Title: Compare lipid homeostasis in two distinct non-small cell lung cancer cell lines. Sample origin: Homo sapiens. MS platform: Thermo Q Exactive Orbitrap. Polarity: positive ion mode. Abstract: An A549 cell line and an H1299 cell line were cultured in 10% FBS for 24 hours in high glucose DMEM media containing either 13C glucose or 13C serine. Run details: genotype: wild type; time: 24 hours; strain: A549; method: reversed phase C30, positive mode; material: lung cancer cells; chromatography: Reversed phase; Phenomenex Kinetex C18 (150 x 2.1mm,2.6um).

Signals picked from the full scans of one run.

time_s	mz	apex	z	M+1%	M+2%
1249	634.632	4.5e5	-	-	-
1249	846.683	3.4e5	-	-	-
1249	851.701	3.4e5	-	-	-
1249	879.725	3.3e5	-	-	-
1249	1072.348	2.2e5	-	-	-
1249	858.724	2.2e5	-	-	-
1249	882.734	2.1e5	-	-	-
1249	853.689	2.1e5	-	-	-
1249	741.579	2.0e5	-	-	-
1250	859.728	2.5e5	-	-	-
1250	368.389	2.1e5	-	-	-
1250	861.736	2.1e5	-	-	-
1250	921.710	2.0e5	-	-	-
1251	834.763	8.6e5	-	-	-
1251	839.780	7.3e5	1	64	109
1251	802.669	5.7e5	-	-	-
1251	853.654	5.7e5	-	-	-
1251	1294.163	5.5e5	1	99	46
1251	847.687	4.3e5	-	-	-
1251	843.794	3.6e5	-	-	-
1251	1339.220	2.8e5	1	92	-
1251	635.489	2.4e5	-	-	-
1251	881.661	2.2e5	-	-	-
1251	616.462	2.0e5	-	-	-
1252	835.767	1.2e6	1	54	75
1252	874.707	5.8e5	-	-	-
1252	645.629	5.0e5	-	-	-
1252	845.711	2.5e5	-	-	-
1253	1203.335	5.6e5	1	101	83
1253	789.615	5.3e5	-	-	-
1253	852.683	4.6e5	-	-	-
1253	849.693	4.1e5	-	-	-
1253	1202.335	4.0e5	-	-	-
1253	845.678	3.2e5	-	-	-
1253	856.718	2.9e5	-	-	-
1253	845.801	2.7e5	-	-	-
1253	777.720	2.4e5	-	-	-
1253	900.722	2.0e5	-	-	-
1254	803.669	2.8e5	-	-	-
1254	788.723	2.1e5	-	-	-
1256	726.712	1.1e6	-	-	-
1256	981.900	6.6e5	1	91	-
1256	741.579	2.4e5	-	-	-
1256	756.734	2.2e5	-	-	-
1256	962.735	2.1e5	-	-	-
1257	822.674	3.7e5	-	-	-
1258	648.627	5.6e5	1	30	-
1258	662.676	3.7e5	1	51	85
1258	660.669	3.2e5	1	59	-
1258	658.661	2.8e5	1	59	-
1258	653.646	2.7e5	-	-	-
1259	656.656	3.4e5	-	-	-
1259	650.636	3.3e5	-	-	-
1259	654.649	3.2e5	1	50	-
1259	548.426	2.9e5	-	-	-
1259	696.648	2.2e5	-	-	-
1259	606.468	2.1e5	-	-	-
1260	636.629	4.9e5	-	-	-
1260	618.618	4.4e5	1	52	43
1260	651.640	3.5e5	-	-	-
1260	695.694	2.1e5	-	-	-
1261	622.632	3.9e5	-	-	-
1261	786.637	2.7e5	-	-	-
1263	990.866	2.0e5	-	-	-
1263	1142.367	4.4e5	1	103	95
1263	761.587	2.2e5	-	-	-
1264	796.710	2.1e5	-	-	-
1265	341.305	5.3e5	-	-	-
1265	856.721	2.8e5	1	71	-
1265	1314.198	2.0e5	-	-	-
1266	663.532	5.9e5	1	44	-
1266	1276.354	4.6e5	1	127	-
1267	672.640	4.4e5	-	-	-
1267	694.496	2.3e5	-	-	-
1267	920.884	2.2e5	-	-	-
1268	646.633	2.6e5	-	-	-
1268	760.720	2.5e5	-	-	-
1269	600.572	3.3e5	-	-	-
1269	724.729	2.2e5	-	-	-
1269	860.690	2.8e5	-	-	-
1269	676.660	2.7e5	-	-	-
1269	679.671	2.4e5	-	-	-
1269	658.651	2.2e5	-	-	-
1269	1044.954	2.2e5	-	-	-
1270	678.668	3.0e5	-	-	-
1270	705.661	2.5e5	-	-	-
1270	680.673	2.2e5	-	-	-
1270	705.722	2.2e5	-	-	-
1270	677.664	2.2e5	-	-	-
1271	975.943	9.1e5	1	62	-
1271	770.750	5.9e5	1	68	-
1274	859.727	2.3e5	-	-	-
1275	1000.874	2.1e5	-	-	-
1276	1216.386	3.8e5	1	84	91
1276	1015.920	2.6e5	-	-	-
1277	692.655	3.2e5	1	39	-
1277	492.404	2.5e5	-	-	-
1277	264.268	2.4e5	-	-	-
1277	647.597	2.4e5	-	-	-
1278	672.718	9.7e5	1	58	91
1278	829.716	9.7e5	1	57	45
1278	652.700	8.4e5	1	63	71
1278	676.732	8.1e5	1	53	67
1278	656.713	6.3e5	1	59	-
1278	1351.373	5.5e5	1	119	84
1278	952.890	4.8e5	1	50	-
1278	833.674	4.1e5	1	83	71
1278	655.711	4.1e5	-	-	-
1278	660.727	3.9e5	-	-	-
1278	1350.373	3.8e5	-	-	-
1278	924.858	2.8e5	-	-	-
1278	519.405	2.1e5	-	-	-
1279	830.664	6.7e5	1	49	59
1279	658.720	5.4e5	1	47	-
1279	678.646	3.2e5	-	-	-
1279	680.746	2.8e5	-	-	-
1279	679.576	2.3e5	-	-	-
1280	404.235	3.1e5	-	-	-
1280	732.618	2.5e5	-	-	-
1280	815.779	2.3e5	-	-	-
1280	852.700	2.0e5	-	-	-
1281	750.690	3.6e5	-	-	-
1283	781.459	1.0e6	1	31	-
1284	695.643	2.4e5	-	-	-
1284	893.625	2.2e5	-	-	-
1285	466.380	2.2e5	-	-	-
1285	895.818	2.1e5	-	-	-
1286	507.351	3.8e5	-	-	-
1286	791.735	2.6e5	-	-	-
1286	1009.967	2.5e5	-	-	-
1287	773.693	2.5e5	-	-	-
1287	371.101	2.0e5	-	-	-
1288	883.771	3.2e5	-	-	-
1289	1292.405	3.4e5	1	53	-
1289	881.756	2.4e5	-	-	-
1289	855.740	2.1e5	-	-	-
1290	1424.392	4.1e5	1	111	-
1291	662.694	2.0e5	-	-	-
1292	652.662	3.7e5	1	49	57
1292	664.700	3.1e5	-	-	-
1292	658.684	2.0e5	-	-	-
1292	668.714	2.0e5	-	-	-
1294	903.743	4.2e5	1	65	82
1294	898.870	4.1e5	1	57	-
1294	885.753	2.0e5	-	-	-
1294	853.811	6.0e5	1	53	-
1294	1223.108	3.8e5	1	52	-
1294	899.729	2.7e5	-	-	-
1296	901.735	4.0e5	-	-	-
1296	833.844	2.2e5	-	-	-
1297	647.645	5.6e5	-	-	-
1297	1222.106	4.2e5	-	-	-
1297	900.733	2.8e5	-	-	-
1297	696.688	2.6e5	-	-	-
1297	849.750	2.4e5	-	-	-
1297	969.767	2.3e5	-	-	-
1297	883.747	2.0e5	-	-	-
1298	898.726	4.5e5	-	-	-
1298	648.650	4.1e5	-	-	-
1298	651.667	2.9e5	-	-	-
1298	904.693	2.7e5	-	-	-
1298	851.622	2.4e5	-	-	-
1298	1000.873	2.3e5	-	-	-
1298	812.706	2.2e5	-	-	-
1299	902.739	4.2e5	-	-	-
1300	843.731	1.3e6	1	62	32
1300	789.722	2.6e5	-	-	-
1300	297.242	2.2e5	-	-	-
1300	847.745	2.1e5	1	67	-
1300	1366.424	2.8e5	-	-	-
1300	800.724	2.4e5	-	-	-
1300	772.693	2.2e5	-	-	-
1300	830.700	2.1e5	-	-	-
1301	712.643	2.8e5	-	-	-
1302	654.640	1.1e6	1	48	12
1302	609.580	6.6e5	1	37	-
1302	1499.409	4.4e5	1	81	86
1303	878.730	3.1e5	-	-	-
1303	447.347	2.1e5	-	-	-
1304	873.713	2.9e5	1	89	-
1304	879.732	2.9e5	-	-	-
1304	690.641	2.0e5	-	-	-
1306	876.723	3.0e5	-	-	-
1306	813.683	6.4e5	-	-	-
1306	764.677	5.1e5	-	-	-
1306	753.722	4.2e5	-	-	-
1306	872.710	4.0e5	-	-	-
1306	672.640	2.9e5	-	-	-
1306	941.854	2.6e5	-	-	-
1306	210.204	2.5e5	-	-	-
1306	881.739	2.3e5	-	-	-
1306	679.576	2.1e5	-	-	-
1306	293.174	2.0e5	-	-	-
1306	422.253	2.0e5	-	-	-
1307	875.720	3.4e5	-	-	-
1307	798.781	3.1e5	1	78	-
1307	770.751	2.5e5	-	-	-
1309	628.603	2.0e5	-	-	-
1311	636.665	2.9e5	1	53	-
1312	1222.104	3.9e5	1	95	45
1312	877.726	3.6e5	-	-	-
1312	548.426	2.4e5	2	69	-
1312	793.570	2.1e5	-	-	-
1312	1248.116	2.0e5	-	-	-
1312	909.838	2.0e5	-	-	-
1315	1548.386	6.6e5	1	125	82
1315	858.695	2.8e5	-	-	-
1315	869.733	2.5e5	1	49	-
1315	1572.427	2.3e5	1	134	-
1316	940.887	7.3e5	1	74	24
1316	903.885	7.1e5	1	62	-
1316	684.695	2.8e5	-	-	-
1316	367.376	2.7e5	-	-	-
1316	660.666	2.5e5	-	-	-
1316	690.716	2.5e5	-	-	-
1316	674.712	2.4e5	-	-	-
1317	969.916	1.1e6	1	42	-
1317	968.918	8.5e5	-	-	-
1317	575.503	5.5e5	1	42	-
1317	692.724	4.4e5	-	-	-
1317	678.676	3.5e5	1	62	74
1317	911.853	2.8e5	-	-	-
1317	578.514	2.5e5	-	-	-
1317	688.709	2.3e5	-	-	-
1317	672.706	2.2e5	-	-	-
1318	763.703	2.1e5	-	-	-
1319	1230.168	6.3e5	1	88	48
1319	994.928	4.3e5	1	69	-
1319	604.530	2.5e5	-	-	-
1319	1309.208	2.0e5	-	-	-
1321	601.519	3.6e5	-	-	-
1322	950.874	4.1e5	-	-	-
1323	809.491	2.3e5	-	-	-
1324	949.869	3.9e5	-	-	-
1325	1593.444	8.1e5	1	104	58
1325	1565.414	2.0e5	-	-	-
1326	1528.416	3.4e5	1	109	65
1326	1648.447	2.6e5	1	121	91
1326	1247.166	2.0e5	-	-	-
1328	1222.106	9.0e5	1	86	48
1328	813.683	2.1e5	-	-	-
1329	997.796	8.9e5	1	64	-
1329	1025.828	4.8e5	1	57	-
1329	994.785	3.1e5	1	52	79
1329	797.723	2.0e5	-	-	-
1330	970.889	2.8e5	-	-	-
1330	724.724	2.2e5	-	-	-
1330	1022.819	2.1e5	-	-	-
1330	1248.120	2.0e5	1	93	-
1331	971.781	6.3e5	1	69	-
1331	979.806	3.8e5	1	59	62
1331	977.802	2.0e5	-	-	-
1333	799.739	2.5e5	-	-	-
1333	912.857	2.1e5	-	-	-
1335	408.311	2.0e5	-	-	-
1336	768.708	3.1e5	-	-	-
1337	715.635	2.3e5	-	-	-
1337	1721.468	2.4e5	1	95	109
1337	720.623	2.0e5	-	-	-
1338	1014.915	2.9e5	-	-	-
1338	740.674	2.3e5	-	-	-
1339	815.699	9.1e5	-	-	-
1339	813.684	7.1e5	-	-	-
1339	1230.170	6.7e5	1	88	36
1339	239.149	2.3e5	-	-	-
1340	766.692	2.7e5	-	-	-
1342	999.813	5.4e5	-	-	-
1343	792.707	3.4e5	1	72	-
1343	970.787	3.0e5	1	82	-
1343	998.815	2.6e5	-	-	-
1343	820.739	3.3e5	1	73	-
1343	1003.832	2.4e5	-	-	-
1344	973.798	6.6e5	1	67	-
1344	492.405	2.1e5	-	-	-
1345	760.585	2.9e5	-	-	-
1345	400.254	2.0e5	-	-	-
1346	603.535	3.7e5	-	-	-
1346	467.262	2.9e5	-	-	-
1346	284.295	2.4e5	-	-	-
1346	754.692	2.3e5	1	77	-
1346	846.754	2.2e5	1	85	-
1346	782.723	2.1e5	-	-	-
1347	818.724	2.4e5	-	-	-
1347	695.644	2.1e5	-	-	-
1347	606.545	2.1e5	-	-	-
1349	1010.961	8.0e5	1	77	-
1349	541.335	6.9e5	-	-	-
1349	922.782	5.9e5	-	-	-
1349	948.800	3.8e5	-	-	-
1349	976.977	3.7e5	1	55	-
1349	925.793	1.2e6	1	59	-
1349	921.773	3.8e5	-	-	-
1349	959.837	2.7e5	-	-	-
1350	894.756	7.4e5	1	87	-
1350	982.929	5.9e5	-	-	-
1350	1025.829	3.6e5	1	72	-
1350	780.708	2.8e5	-	-	-
1350	987.889	2.7e5	-	-	-
1350	1024.975	2.3e5	1	92	-
1351	905.796	1.1e6	1	78	95
1351	904.794	1.0e6	-	-	-
1351	909.810	7.4e5	1	81	63
1351	871.750	4.5e5	1	71	59
1351	879.778	4.0e5	1	77	56
1351	915.834	3.5e5	1	51	70
1351	1029.846	2.4e5	-	-	-
1351	877.772	2.3e5	-	-	-
1351	998.811	2.1e5	-	-	-
1352	903.789	9.8e5	-	-	-
1352	901.784	8.3e5	1	91	-
1352	951.813	8.3e5	1	58	-
1352	931.817	7.6e5	1	94	97
1352	935.833	7.3e5	1	70	73
1352	999.813	6.9e5	1	63	75
1352	896.767	5.9e5	-	-	-
1352	920.771	5.8e5	-	-	-
1352	930.816	5.8e5	-	-	-
1352	1027.838	5.1e5	-	-	-
1352	929.810	4.7e5	-	-	-
1352	889.777	4.0e5	1	85	93
1352	884.760	3.8e5	-	-	-
1352	892.788	3.6e5	1	68	-
1352	941.856	3.6e5	1	70	52
1352	885.673	3.1e5	1	58	-
1352	883.793	2.6e5	-	-	-
1352	1024.828	2.1e5	-	-	-
1352	1009.846	2.1e5	-	-	-
1353	815.700	8.6e5	-	-	-
1353	813.684	7.3e5	-	-	-
1353	949.798	7.0e5	1	76	-
1353	886.767	5.0e5	1	84	73
1353	885.764	3.5e5	-	-	-
1353	875.764	2.8e5	-	-	-
1353	844.738	2.3e5	-	-	-
1354	946.786	2.7e5	1	80	-
1355	973.798	4.1e5	-	-	-
1356	1000.874	2.0e5	-	-	-
1357	806.723	2.7e5	-	-	-
1357	715.634	2.1e5	-	-	-
1358	1230.169	7.8e5	1	106	-
1360	1309.211	2.6e5	1	95	-
1361	900.741	3.7e5	1	78	-
1361	905.757	3.6e5	1	70	-
1361	1014.915	2.8e5	-	-	-
1361	904.755	2.7e5	-	-	-
1361	834.754	2.6e5	1	45	-
1361	434.275	2.5e5	-	-	-
1362	542.338	2.0e5	-	-	-
1363	962.735	2.2e5	-	-	-
1364	752.749	2.8e5	-	-	-
1364	938.801	2.6e5	-	-	-
1365	679.576	2.0e5	-	-	-
1366	738.745	3.3e5	-	-	-
1366	873.767	2.5e5	-	-	-
1366	874.769	2.2e5	-	-	-
1366	934.785	2.0e5	-	-	-
1366	870.755	2.0e5	-	-	-
1367	1001.829	6.8e5	1	85	87
1367	909.773	3.7e5	-	-	-
1367	937.797	3.1e5	-	-	-
1367	903.751	2.9e5	-	-	-
1367	1031.862	2.7e5	-	-	-
1367	966.915	2.7e5	-	-	-
1367	548.426	2.6e5	-	-	-
1367	1027.845	2.2e5	-	-	-
1367	902.747	2.1e5	-	-	-
1367	1044.956	2.1e5	-	-	-
1367	1029.853	3.2e5	-	-	-
1367	908.770	2.8e5	-	-	-
1368	999.818	3.2e5	1	89	-
1368	973.806	2.6e5	-	-	-
1368	998.816	2.2e5	-	-	-
1368	919.807	2.0e5	-	-	-
1369	975.813	6.5e5	-	-	-
1369	911.781	3.6e5	1	75	58
1369	814.776	2.6e5	-	-	-
1369	797.688	2.3e5	-	-	-
1369	907.765	2.2e5	-	-	-
1370	910.776	2.2e5	-	-	-
1370	972.801	2.2e5	-	-	-
1372	823.752	6.8e5	1	54	53
1372	831.777	6.2e5	-	-	-
1372	833.785	5.7e5	1	65	73
1372	806.764	3.3e5	-	-	-
1372	809.775	2.9e5	-	-	-
1372	813.789	2.6e5	-	-	-
1372	817.801	2.3e5	-	-	-
1373	830.773	5.0e5	-	-	-
1373	851.778	4.9e5	1	63	-
1373	863.819	2.7e5	1	65	-
1373	843.820	2.4e5	-	-	-
1373	797.738	4.6e5	1	59	-
1373	837.801	3.8e5	1	62	94
1373	841.813	3.1e5	-	-	-
1373	956.834	3.0e5	-	-	-
1373	854.785	2.7e5	-	-	-
1373	1030.857	2.5e5	-	-	-
1373	904.799	2.3e5	-	-	-
1374	849.769	8.1e5	1	53	-
1374	796.740	5.4e5	-	-	-
